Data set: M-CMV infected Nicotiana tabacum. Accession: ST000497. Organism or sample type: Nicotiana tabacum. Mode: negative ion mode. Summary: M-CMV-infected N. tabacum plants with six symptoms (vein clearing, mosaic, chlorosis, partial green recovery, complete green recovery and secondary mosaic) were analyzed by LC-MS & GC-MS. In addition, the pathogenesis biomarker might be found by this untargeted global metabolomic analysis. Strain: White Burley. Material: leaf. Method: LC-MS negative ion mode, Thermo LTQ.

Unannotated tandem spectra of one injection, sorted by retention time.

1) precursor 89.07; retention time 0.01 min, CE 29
88.70/100
87.65/5

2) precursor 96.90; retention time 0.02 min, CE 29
96.67/100
52.72/3

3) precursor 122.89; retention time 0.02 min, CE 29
122.88/100
107.96/2
104.40/17
101.99/2
93.75/3
77.62/4
61.87/3
59.81/3

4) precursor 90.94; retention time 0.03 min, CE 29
90.93/100
89.13/3
70.90/1

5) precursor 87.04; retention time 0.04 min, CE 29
86.63/100

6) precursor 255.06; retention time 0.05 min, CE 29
255.05/100
240.89/8
238.06/13
237.22/52
234.43/5
227.05/7
215.18/3
211.02/19
195.09/3
193.17/29
181.04/10
153.13/9
140.98/3
126.68/7
88.96/6

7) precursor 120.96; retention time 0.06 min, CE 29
120.74/100
102.73/6
100.95/1
92.89/12
91.83/1
88.92/1
77.99/1
60.53/2
58.98/1

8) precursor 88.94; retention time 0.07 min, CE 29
88.75/100
87.92/7

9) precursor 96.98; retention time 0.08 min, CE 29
96.78/100
52.75/3

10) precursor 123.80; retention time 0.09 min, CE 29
123.86/21
104.91/6
79.66/93
61.77/100
59.75/3

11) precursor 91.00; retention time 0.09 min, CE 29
90.78/100
88.75/1
58.95/1

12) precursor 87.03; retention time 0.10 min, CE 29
86.70/100
86.00/10

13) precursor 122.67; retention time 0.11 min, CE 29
122.94/100
107.79/4
104.68/22
102.97/3
95.01/4
93.99/3
92.76/4
89.76/7
77.91/10
59.81/10

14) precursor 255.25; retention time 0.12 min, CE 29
255.30/100
250.57/3
241.13/11
237.75/13
236.98/70
235.82/11
218.00/2
211.90/8
211.11/12
209.24/4
207.80/3
198.92/3
195.20/19
192.92/5
191.83/5
167.24/5
156.90/6
139.82/11

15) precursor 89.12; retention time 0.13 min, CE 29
88.76/100
87.83/4

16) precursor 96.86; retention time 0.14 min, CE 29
96.80/100
52.65/3

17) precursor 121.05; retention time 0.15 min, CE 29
120.91/100
102.84/6
100.92/1
92.94/14
91.91/2
60.73/1

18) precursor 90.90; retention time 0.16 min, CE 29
90.87/100
89.13/1

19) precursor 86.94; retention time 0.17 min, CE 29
86.75/100
85.86/7

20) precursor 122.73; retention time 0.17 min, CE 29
122.86/100
104.91/12
103.71/7
95.95/4
93.81/7
77.65/10
59.70/4

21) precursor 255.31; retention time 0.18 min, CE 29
255.21/100
242.72/20
237.12/90
230.52/7
227.15/6
224.00/5
222.88/5
212.85/8
212.02/7
211.35/34
209.95/6
209.19/9
195.07/15
192.25/29
190.84/10
173.99/6
129.11/8
116.02/6

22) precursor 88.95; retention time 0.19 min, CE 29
88.80/100
87.95/7

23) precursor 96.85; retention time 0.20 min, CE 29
96.72/100
52.67/4

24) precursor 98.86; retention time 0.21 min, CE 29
98.76/100
54.60/4

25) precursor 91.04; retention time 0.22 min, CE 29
90.83/100
74.92/1

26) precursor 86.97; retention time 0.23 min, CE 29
86.65/100
85.95/7

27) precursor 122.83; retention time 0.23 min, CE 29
122.90/100
105.62/3
104.72/17
93.99/1
92.83/3
77.95/4
59.68/7

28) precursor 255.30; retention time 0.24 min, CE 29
255.31/100
237.99/29
237.23/33
236.19/15
230.81/13
228.20/4
225.62/6
223.07/9
215.90/3
212.41/17
211.07/16
210.00/5
196.99/3
195.31/5
192.90/8
190.87/3
154.13/7
135.27/2

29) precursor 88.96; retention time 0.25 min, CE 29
88.77/100
70.92/1

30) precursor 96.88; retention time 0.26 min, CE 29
96.73/100
52.72/4

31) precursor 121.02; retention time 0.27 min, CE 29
120.91/100
102.73/4
92.84/11
91.91/1
77.00/1

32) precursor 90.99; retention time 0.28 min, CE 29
90.84/100
89.10/1

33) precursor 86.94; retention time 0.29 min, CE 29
86.73/100
85.77/7

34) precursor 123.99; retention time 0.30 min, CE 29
123.78/30
104.83/8
79.44/78
61.76/100

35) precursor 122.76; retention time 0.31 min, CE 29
122.96/100
104.74/10
103.94/8
94.78/4
77.82/15
59.93/3

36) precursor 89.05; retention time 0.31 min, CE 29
88.77/100

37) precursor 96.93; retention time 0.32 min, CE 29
96.64/100
64.00/1
52.64/4

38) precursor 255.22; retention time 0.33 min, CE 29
255.24/100
241.96/2
238.41/8
237.31/39
235.71/2
234.29/2
232.01/3
228.06/2
227.09/2
224.34/1
212.42/3
211.05/7
210.44/13
195.17/6
193.43/2
182.97/3
181.21/1
123.10/2

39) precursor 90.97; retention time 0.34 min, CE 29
90.72/100
88.84/2

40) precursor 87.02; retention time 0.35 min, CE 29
86.74/100
85.78/6

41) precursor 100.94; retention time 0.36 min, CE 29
100.73/100
98.99/1
82.88/1
74.98/1

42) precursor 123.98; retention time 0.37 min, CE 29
123.88/34
104.99/6
79.62/65
61.78/100
61.13/6

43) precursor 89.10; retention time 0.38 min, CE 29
88.71/100
61.01/1

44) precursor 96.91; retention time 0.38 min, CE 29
96.65/100
52.75/4

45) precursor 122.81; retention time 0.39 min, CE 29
122.79/100
105.88/4
104.89/12
103.84/4
101.86/2
93.96/5
91.07/3
88.84/4
78.01/7
77.00/2
58.70/6

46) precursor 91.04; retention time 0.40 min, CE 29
90.83/100
88.77/3
71.95/1

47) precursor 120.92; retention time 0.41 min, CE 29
120.74/100
102.88/4
101.91/1
100.88/1
92.86/6
92.14/2
90.96/1
88.93/1
88.04/1
60.85/1

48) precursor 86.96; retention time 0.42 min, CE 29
86.69/100
85.79/6

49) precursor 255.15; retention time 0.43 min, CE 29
255.32/95
244.89/5
242.41/8
240.87/6
238.25/8
237.09/100
233.46/12
226.91/5
225.14/8
211.12/25
209.99/16
209.13/13
196.95/4
194.99/4
182.98/5
165.01/4
112.95/3
83.07/7

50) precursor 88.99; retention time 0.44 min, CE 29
88.85/100
70.91/1

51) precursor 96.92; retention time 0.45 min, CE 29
96.78/100
52.70/4

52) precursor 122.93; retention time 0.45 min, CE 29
122.87/100
107.63/3
105.71/7
104.84/11
103.10/2
93.91/5
77.86/9
60.00/16

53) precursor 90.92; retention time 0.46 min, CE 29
90.78/100
70.87/2

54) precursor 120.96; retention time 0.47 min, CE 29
120.76/100
102.87/4
100.77/2
92.90/13
92.12/4
77.92/1

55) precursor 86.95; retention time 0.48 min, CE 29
86.71/100
85.95/12

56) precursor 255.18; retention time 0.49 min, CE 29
255.09/100
241.93/8
238.21/11
237.34/27
236.33/12
235.34/2
234.38/2
232.42/11
226.98/17
222.83/6
211.26/9
193.96/2
193.32/13
171.03/6
169.17/5
128.95/5
116.67/4

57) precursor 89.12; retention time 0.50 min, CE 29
88.78/100
87.91/5

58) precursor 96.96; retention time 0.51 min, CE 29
96.72/100
52.62/3

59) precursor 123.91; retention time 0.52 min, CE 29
123.89/29
104.69/17
92.76/5
91.67/4
79.81/72
79.19/34
61.71/100
59.80/4

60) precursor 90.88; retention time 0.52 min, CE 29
90.72/100
60.93/1

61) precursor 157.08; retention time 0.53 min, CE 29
156.91/100
139.99/1
138.88/5
112.88/4
110.90/1

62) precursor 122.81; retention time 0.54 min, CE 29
122.85/100
104.73/7
103.73/5
93.78/6
88.70/3
82.93/2
77.81/10
59.84/4
58.90/2

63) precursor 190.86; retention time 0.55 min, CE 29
172.72/41
110.73/100

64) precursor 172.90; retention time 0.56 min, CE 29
128.85/100
110.75/53

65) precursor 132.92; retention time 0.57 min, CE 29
132.94/100
114.94/13

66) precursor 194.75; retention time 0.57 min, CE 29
132.95/17
96.79/100

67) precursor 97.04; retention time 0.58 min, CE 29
96.81/100

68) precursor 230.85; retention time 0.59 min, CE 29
132.70/10
96.66/100

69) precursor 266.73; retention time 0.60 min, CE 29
132.81/100

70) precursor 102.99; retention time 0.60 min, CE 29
102.77/100
88.92/3
58.83/4

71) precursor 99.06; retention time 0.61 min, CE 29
98.75/100
54.79/2

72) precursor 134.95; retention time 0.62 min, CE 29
134.87/100
116.94/9
115.79/3
88.72/4
74.81/3

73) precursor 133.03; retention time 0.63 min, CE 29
132.87/100
114.94/18
113.96/4
96.67/2
87.83/5
86.94/1

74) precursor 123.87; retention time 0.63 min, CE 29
123.72/99
79.52/68
61.72/100
